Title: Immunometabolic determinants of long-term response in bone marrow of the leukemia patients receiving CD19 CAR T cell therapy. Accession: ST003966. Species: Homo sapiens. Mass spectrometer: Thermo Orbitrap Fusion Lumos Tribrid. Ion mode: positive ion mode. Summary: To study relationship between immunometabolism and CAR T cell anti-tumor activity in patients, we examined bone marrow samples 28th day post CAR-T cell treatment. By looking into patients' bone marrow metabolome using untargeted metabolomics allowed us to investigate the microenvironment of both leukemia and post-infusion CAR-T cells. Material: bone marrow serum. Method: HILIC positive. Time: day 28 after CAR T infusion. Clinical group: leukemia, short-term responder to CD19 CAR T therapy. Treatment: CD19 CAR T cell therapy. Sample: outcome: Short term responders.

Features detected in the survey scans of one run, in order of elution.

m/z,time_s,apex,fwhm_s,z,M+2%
114.0662,382,4.1e5,16,-,-
207.1240,382,4.0e5,14,1,-
152.0706,382,3.8e5,17,-,-
101.0709,382,3.5e5,20,-,-
246.1085,382,3.4e5,3,-,-
314.1811,382,2.8e5,4,-,-
225.1599,382,2.2e5,17,-,-
86.0600,382,1.9e5,7,-,-
202.1802,382,1.8e5,20,-,-
125.1073,383,1.1e6,24,1,-
124.0869,383,8.4e5,8,1,-
532.2514,383,7.4e5,44,1,-
206.1400,383,6.2e5,12,1,-
81.0447,383,4.3e5,34,-,-
444.3796,383,3.1e5,18,-,-
130.1590,383,2.8e5,28,-,-
192.1019,383,1.9e5,3,-,-
126.1364,383,7.0e5,3,-,-
378.2403,383,4.0e5,3,1,-
239.1490,383,3.3e5,45,-,-
80.9478,383,2.0e5,14,-,-
158.0125,384,2.5e5,27,-,-
165.1134,384,2.2e5,16,-,-
89.0345,384,1.1e6,5,-,-
181.0285,384,9.7e5,29,-,-
244.0793,384,9.0e5,8,-,-
191.0850,384,7.0e5,5,1,-
139.1230,384,3.2e5,30,-,-
74.0600,384,2.9e5,43,-,-
257.2266,386,3.9e5,5,1,-
76.0757,386,2.0e5,3,-,-
140.0019,387,1.4e6,15,-,-
200.0230,387,3.1e5,15,-,-
162.9070,387,1.9e5,9,-,-
216.1708,387,1.7e5,3,-,-
229.0038,387,1.6e5,38,-,-
118.0650,388,6.3e5,2,-,-
264.0820,388,2.0e5,2,-,-
145.1335,388,1.9e5,2,-,-
242.1000,389,1.5e6,2,-,-
104.0818,389,1.1e6,3,-,-
119.0684,389,7.1e5,2,-,-
114.0662,389,4.1e5,26,-,-
108.0522,389,2.7e5,3,-,-
296.1495,389,2.2e5,3,-,-
220.1180,389,8.4e5,3,-,-
104.1069,389,7.3e5,2,-,-
246.0908,389,5.4e5,4,-,-
132.0522,389,5.3e5,4,-,-
200.1281,390,1.7e6,5,1,-
132.1015,390,7.8e5,4,-,-
252.0197,390,5.6e5,26,-,-
211.0535,390,5.5e5,9,-,-
370.1155,390,4.8e5,5,-,-
210.0502,390,4.7e5,6,-,-
371.1189,390,4.1e5,5,-,-
335.0456,390,3.3e5,5,-,-
127.0977,390,2.3e5,6,-,-
112.0757,390,1.9e5,23,-,-
535.1945,390,1.7e5,5,-,-
388.0882,390,1.6e5,4,-,-
150.0631,390,8.6e5,4,-,-
276.1806,390,8.4e5,4,-,-
108.0524,390,7.2e5,4,-,-
107.0491,390,5.7e5,5,-,-
168.0863,390,3.0e5,5,-,-
265.0575,390,3.0e5,7,-,-
195.1128,390,3.0e5,4,-,-
157.9746,390,2.4e5,12,-,-
536.1977,390,2.3e5,4,-,-
537.2006,390,1.7e5,4,-,-
159.0916,391,2.1e6,4,1,-
146.0600,391,2.0e6,4,1,-
144.0808,391,1.6e6,4,-,-
132.0524,391,9.9e5,3,-,-
91.0542,391,8.7e5,5,-,-
249.0610,391,8.6e5,5,1,-
221.0921,391,8.6e5,17,1,-
131.0491,391,7.4e5,4,-,-
149.0597,391,7.1e5,4,-,-
170.0599,391,7.0e5,4,1,-
92.0575,391,6.8e5,4,-,-
228.0198,391,5.3e5,9,-,-
336.0488,391,4.6e5,5,1,-
130.0651,391,4.3e5,4,-,-
145.0841,391,4.3e5,4,-,-
409.1870,391,3.4e5,3,-,-
157.0760,391,2.8e5,3,-,-
130.0860,391,2.8e5,2,-,-
283.0305,391,2.8e5,3,-,-
102.0463,391,2.5e5,3,-,-
115.0541,391,2.3e5,3,-,-
206.0946,391,2.2e5,4,-,-
409.1265,391,2.1e5,4,-,-
254.1609,391,2.1e5,3,-,-
142.0651,391,2.0e5,4,-,-
219.0764,391,2.0e5,4,-,-
348.9864,391,1.9e5,3,-,-
282.0271,391,1.8e5,4,-,-
496.3397,391,1.7e5,33,1,-
175.0866,391,1.7e5,5,-,-
160.0758,391,1.7e5,4,-,-
243.0531,392,1.6e6,4,1,10
218.0924,392,1.1e6,4,1,-
145.0760,392,5.4e5,5,-,-
200.9966,392,4.1e5,14,-,-
117.0573,392,3.0e5,4,-,-
143.0729,392,2.6e5,4,-,-
308.1475,392,2.3e5,3,-,-
369.1120,392,2.1e5,5,-,-
122.0680,392,1.7e5,5,-,-
163.0536,392,8.6e5,8,-,-
288.2535,392,1.8e5,10,-,-
199.0012,393,1.0e6,13,-,-
537.8790,393,3.3e5,15,-,-
223.0550,393,2.1e5,6,-,-
264.0544,393,1.8e5,7,-,-
554.9051,393,2.3e5,15,-,-
337.1427,393,2.0e5,8,-,-
230.1864,394,7.7e5,3,-,-
139.0501,394,5.6e5,3,-,-
80.1310,395,5.9e5,45,-,-
119.0894,395,5.6e5,2,-,-
301.0616,395,2.7e5,5,1,-
308.2797,395,2.3e5,40,-,-
248.0428,395,2.1e5,6,-,-
94.0651,395,5.7e5,5,-,-
89.0345,395,5.3e5,9,-,-
136.0757,395,4.3e5,4,-,-
302.1964,395,3.5e5,6,-,-
260.0532,395,2.6e5,8,-,-
133.0989,395,2.5e5,6,-,-
192.0655,396,1.4e6,4,1,-
231.0741,396,8.5e5,3,-,-
279.0839,396,3.1e5,3,-,-
85.0841,396,2.8e5,7,-,-
166.1567,396,2.3e5,7,-,-
233.0633,396,1.9e5,3,-,-
247.0480,396,1.8e5,3,-,-
432.2378,396,1.7e5,2,-,-
120.0443,396,1.6e5,4,-,-
287.1967,396,1.0e6,3,1,-
253.0561,396,6.9e5,3,-,-
182.0578,396,6.3e5,4,-,-
585.2705,396,4.6e5,4,1,-
203.1503,396,4.0e5,4,-,-
102.0549,396,3.0e5,8,-,-
219.0266,396,2.4e5,2,-,-
188.1393,396,2.3e5,5,-,-
445.1774,396,1.9e5,29,-,-
144.1085,397,1.8e6,5,-,-
203.0526,397,1.5e6,3,-,-
144.1123,397,4.3e5,5,-,-
144.1145,397,3.2e5,5,-,-
178.2898,397,2.8e5,7,-,-
177.0693,397,2.2e5,6,-,-
180.0492,397,2.0e5,4,-,-
133.1080,397,1.7e5,3,-,-
106.0862,397,1.8e6,2,-,-
261.1809,397,1.0e6,3,-,-
178.0863,397,7.7e5,4,-,-
258.1083,397,3.2e5,2,-,-
283.1630,397,2.5e5,3,-,-
230.1393,397,2.0e5,6,-,-
189.1450,397,1.8e5,6,-,-
126.0662,398,3.1e5,3,-,-
158.0672,398,1.6e5,15,-,-
306.0811,399,1.1e6,10,-,-
284.0991,399,8.1e5,9,-,-
85.0284,399,5.4e5,3,-,-
177.1347,399,5.1e5,7,-,-
220.1808,399,2.4e5,5,-,-
174.0501,399,2.4e5,3,-,-
322.0548,399,1.7e5,10,-,-
118.0955,399,6.7e5,5,-,-
240.1208,399,3.4e5,3,-,-
184.0903,400,1.4e6,5,1,-
199.1012,400,2.1e5,3,-,-
301.1694,400,1.9e5,3,-,-
152.0567,400,6.9e5,9,-,-
130.1590,400,2.3e5,17,-,-
156.0421,401,1.4e6,5,-,-
125.1073,401,6.9e5,10,-,-
263.1392,401,5.9e5,3,-,-
217.1047,401,4.0e5,7,-,-
216.0544,401,2.7e5,3,-,-
131.1177,401,5.6e5,2,-,-
97.0760,401,4.7e5,11,-,-
162.1237,401,2.8e5,7,-,-
80.9478,402,2.9e5,13,-,-
287.0457,402,1.7e5,7,-,-
114.0913,403,5.5e5,2,-,-
102.0913,403,2.9e5,13,-,-
302.9957,403,2.3e5,9,-,-
260.1494,403,1.0e6,3,1,-
118.1223,403,7.3e5,4,-,-
104.1069,403,6.8e5,15,-,-
245.0370,403,5.9e5,13,-,-
265.1119,403,5.3e5,3,-,-
278.1387,403,5.3e5,43,-,-
211.1441,403,2.6e5,5,-,-
178.2879,403,2.3e5,4,-,-
194.1176,403,1.7e5,40,-,-
99.0916,403,1.6e5,20,-,-
381.1057,404,7.7e5,3,1,-
308.0894,404,2.9e5,3,-,-
330.0714,404,2.1e5,3,-,-
397.0797,404,2.0e5,3,-,-
403.0877,404,2.0e5,3,-,-
269.0995,404,1.7e5,9,-,-
140.0019,404,1.6e6,6,1,-
122.0811,404,4.5e5,3,-,-
240.1020,404,4.4e5,3,-,-
226.1551,404,3.4e5,3,-,-
241.1296,404,3.0e5,3,-,-
152.0706,404,1.8e5,8,-,-
148.0968,405,8.7e5,5,-,-
210.9931,405,3.1e5,9,-,-
179.0048,405,2.5e5,4,-,-
108.0477,405,2.0e5,2,-,-
113.0822,405,1.9e5,8,-,-
285.0945,405,1.7e5,44,-,-
223.1078,405,1.3e6,5,1,-
399.2506,405,4.7e5,45,-,-
80.0494,405,4.7e5,5,-,-
231.0840,405,2.9e5,5,-,-
248.0428,405,2.8e5,5,-,-
344.2066,405,2.0e5,3,-,-
242.1000,405,1.9e5,2,-,-
89.0345,406,1.8e6,7,1,-
176.0658,406,1.0e6,6,-,-
130.0975,406,7.0e5,5,-,-
301.0614,406,3.9e5,5,1,-
377.1664,406,3.4e5,43,1,-
294.1339,406,3.1e5,10,1,-
266.1387,406,2.8e5,7,-,-
228.1959,406,2.5e5,9,-,-
432.2382,406,2.3e5,3,-,-
133.0989,406,2.3e5,5,-,-
156.1131,406,2.1e5,7,-,-
226.1803,406,2.0e5,6,-,-
79.0416,406,1.8e5,6,-,-
342.1698,406,1.8e5,3,-,-
203.0526,406,1.9e6,4,1,-
126.1364,406,6.7e5,17,-,-
112.0617,406,4.6e5,6,-,-
163.0536,406,4.6e5,6,-,-
145.0760,406,4.4e5,6,-,-
111.0165,406,3.9e5,6,-,-
203.0815,406,3.0e5,6,-,-
230.0701,406,2.5e5,5,-,-
430.1617,406,1.9e5,6,-,-
244.1909,406,1.8e5,7,-,-
181.0285,407,1.0e6,10,-,-
122.0811,407,5.5e5,4,-,-
218.0925,407,4.5e5,6,-,-
200.0230,407,3.5e5,9,-,-
359.1245,407,3.2e5,6,-,-
91.0502,407,2.7e5,7,-,-
162.9070,407,2.7e5,9,-,-
288.2535,407,1.7e5,7,-,-
128.0818,407,1.6e5,7,-,-
140.0019,408,1.6e6,4,-,-
125.1073,408,9.7e5,8,-,-
72.0807,408,4.4e5,5,-,-
98.0964,408,4.0e5,4,-,-
75.0553,408,3.1e5,6,-,-
158.0124,408,2.7e5,9,-,-
169.0608,408,2.6e5,6,-,-
153.1135,408,2.4e5,4,-,-
199.0012,408,1.1e6,10,1,39
88.0756,408,5.3e5,9,-,-
98.0712,408,4.3e5,11,-,-
157.9746,408,2.8e5,9,-,-
104.9923,408,2.4e5,11,-,-
139.9879,408,2.3e5,10,-,-
197.1285,408,2.2e5,7,-,-
100.0869,408,2.0e5,9,-,-
99.0553,408,1.9e5,9,-,-
220.1333,408,1.7e5,9,-,-
116.0819,408,1.6e5,6,-,-
130.0975,409,1.2e6,4,1,-
96.9218,409,2.4e5,2,-,-
237.0870,409,2.2e5,3,-,-
225.2074,409,1.7e5,8,-,-
261.0110,409,1.7e5,3,-,-
112.0869,409,1.6e5,7,-,-
104.1070,409,5.9e5,5,-,-
192.0397,409,5.4e5,2,-,-
182.0578,410,1.2e6,3,-,-
182.8883,410,6.2e5,2,-,-
210.0117,410,3.0e5,7,-,-
243.0015,410,2.6e5,8,-,-
184.8857,410,2.5e5,2,-,-
332.0895,410,2.3e5,2,-,-
276.9847,410,2.3e5,3,-,-
318.9185,411,1.4e6,7,-,-
305.9908,411,7.1e5,3,-,-
403.9676,411,7.0e5,3,-,-
378.8423,411,3.0e5,2,-,-
470.8060,411,2.8e5,6,-,-
241.9980,411,2.1e5,2,-,-
212.8701,411,1.7e5,7,-,-
362.9049,411,9.0e5,5,-,-
504.8036,411,4.7e5,5,-,-
506.8014,411,4.3e5,5,-,-
168.9488,411,3.3e5,6,-,-
460.8818,411,2.6e5,5,-,-
612.8497,411,2.5e5,6,-,-
192.9065,411,2.4e5,7,-,-
374.8272,411,2.4e5,6,-,-
318.8787,412,9.6e5,5,-,-
334.8685,412,5.3e5,4,-,-
164.9350,412,2.8e5,5,-,-
312.8452,412,2.8e5,6,-,-
122.9245,412,2.3e5,5,-,-
514.8324,412,2.1e5,4,-,-
532.8447,412,2.0e6,4,1,22
178.2888,412,1.3e6,3,-,-
140.9363,412,1.2e6,5,-,-
630.8219,412,1.2e6,4,-,-
83.2229,412,5.3e5,4,-,-
728.7984,412,4.7e5,4,-,-
264.9278,412,4.5e5,5,-,-
83.2244,412,3.9e5,4,-,-
210.8728,412,2.8e5,6,-,-
292.8819,412,2.7e5,6,-,-
386.8656,412,2.2e5,5,-,-
558.8576,412,2.2e5,4,-,-
83.7237,412,2.1e5,3,-,-
408.8244,412,2.1e5,6,-,-
152.9351,412,1.6e5,5,-,-
434.8677,413,1.9e6,4,-,-
114.8928,413,8.0e5,12,-,-
79.9897,413,5.1e5,5,-,-
220.9017,413,3.9e5,5,-,-
364.9026,413,2.2e5,5,-,-
604.7790,413,2.2e5,6,-,-
83.7224,413,2.1e5,4,-,-
248.9329,413,1.6e5,4,-,-
310.8475,414,1.2e6,6,-,-
320.8771,414,3.2e5,5,-,-
190.9118,414,2.6e5,6,-,-
77.9263,414,2.1e5,5,-,-
136.9473,414,1.3e6,5,-,-
512.8740,414,1.1e6,6,-,-
136.9490,414,5.2e5,4,-,-
514.8722,414,4.7e5,6,-,-
610.8512,414,4.2e5,6,-,-
406.8269,414,3.5e5,6,-,-
602.7805,414,2.5e5,5,-,-
290.8839,415,8.0e5,7,-,-
372.8292,415,6.8e5,7,-,-
237.8915,415,2.1e5,7,-,-
118.0862,415,1.2e6,2,-,-
178.8735,415,9.0e5,8,-,-
140.0017,415,7.3e5,3,-,-
392.9064,415,6.6e5,8,-,-
232.8110,415,4.4e5,12,-,-
273.1364,415,3.8e5,9,-,-
224.0685,415,3.6e5,3,-,-
96.9277,415,1.7e5,8,-,-
94.9296,416,1.1e6,7,-,-
186.1125,416,7.9e5,4,-,-
312.9024,416,4.1e5,5,-,-
329.2091,416,4.0e5,13,1,-
332.0897,416,3.5e5,6,-,-
316.0947,416,3.4e5,6,-,-
424.2825,416,3.3e5,5,1,-
237.9877,416,2.8e5,3,-,-
373.2348,416,2.5e5,12,-,-
118.1226,416,2.2e5,4,-,-
221.9931,416,2.1e5,6,-,-
233.9932,416,2.1e5,4,-,-
304.0948,416,2.0e5,4,-,-
157.0455,416,2.0e5,3,-,-
398.9232,416,1.9e5,3,-,-
294.9296,416,6.4e5,5,1,25
300.9466,416,5.3e5,3,-,-
323.9472,416,5.1e5,4,-,-
189.0524,416,3.7e5,12,-,-
343.2242,416,2.3e5,11,-,-
421.9242,416,2.0e5,3,-,-
437.2067,416,1.9e5,5,-,-
292.8759,416,1.7e5,5,-,-
274.9098,416,1.7e5,4,-,-
251.1368,416,1.6e5,7,-,-
233.0789,417,9.1e5,14,-,-
120.9662,417,2.3e5,10,-,-
196.9523,417,1.7e5,9,-,-
104.1069,418,5.8e5,4,-,-
104.0528,418,4.0e5,2,-,-
277.1048,418,3.7e5,9,1,-
126.1364,418,6.0e5,4,-,-
307.9734,418,2.6e5,4,-,-
100.0869,418,2.3e5,9,-,-
209.9962,419,1.1e6,5,1,7
160.9013,419,5.4e5,9,-,-
148.0427,419,2.4e5,4,-,-
102.0372,419,1.5e6,5,1,6
